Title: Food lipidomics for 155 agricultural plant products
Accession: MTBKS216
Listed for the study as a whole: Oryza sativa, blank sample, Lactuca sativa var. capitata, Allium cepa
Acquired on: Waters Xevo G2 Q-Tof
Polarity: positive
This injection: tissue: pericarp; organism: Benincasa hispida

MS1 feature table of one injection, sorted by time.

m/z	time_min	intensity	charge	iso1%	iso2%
916.821	8.69	4.7e2	-	-	-
995.844	8.69	4.7e2	-	-	-
726.700	8.69	3.9e2	-	-	-
800.557	8.69	3.3e2	-	-	-
752.733	8.69	3.3e2	-	-	-
690.623	8.70	5.9e2	-	-	-
716.529	8.70	5.3e2	-	-	-
129.104	8.70	4.4e2	-	-	-
750.713	8.70	4.4e2	-	-	-
993.792	8.70	3.4e2	-	-	-
718.646	8.70	3.3e2	-	-	-
715.504	8.70	6.7e2	-	-	-
688.483	8.70	5.3e2	-	-	-
751.717	8.70	5.0e2	1	71	-
689.491	8.70	4.3e2	-	-	-
905.806	8.70	3.9e2	-	-	-
717.455	8.70	3.7e2	-	-	-
733.655	8.70	3.6e2	-	-	-
740.717	8.71	8.8e2	-	-	-
837.767	8.71	7.2e2	-	-	-
155.112	8.71	5.8e2	-	-	-
863.778	8.71	5.6e2	-	-	-
826.770	8.71	4.0e2	-	-	-
188.958	8.72	1.1e3	-	-	-
710.480	8.72	4.6e2	-	-	-
745.650	8.72	4.2e2	-	-	-
876.815	8.72	3.7e2	-	-	-
392.292	8.72	5.9e2	-	-	-
427.373	8.72	5.0e2	-	-	-
866.803	8.72	4.2e2	-	-	-
741.723	8.72	4.0e2	-	-	-
732.663	8.73	8.7e2	-	-	-
279.162	8.73	5.4e2	-	-	-
750.701	8.73	5.3e2	-	-	-
890.825	8.73	3.9e2	-	-	-
125.106	8.73	6.3e2	-	-	-
903.795	8.73	5.6e2	-	-	-
139.119	8.73	5.2e2	-	-	-
994.786	8.73	4.8e2	-	-	-
183.145	8.73	4.0e2	-	-	-
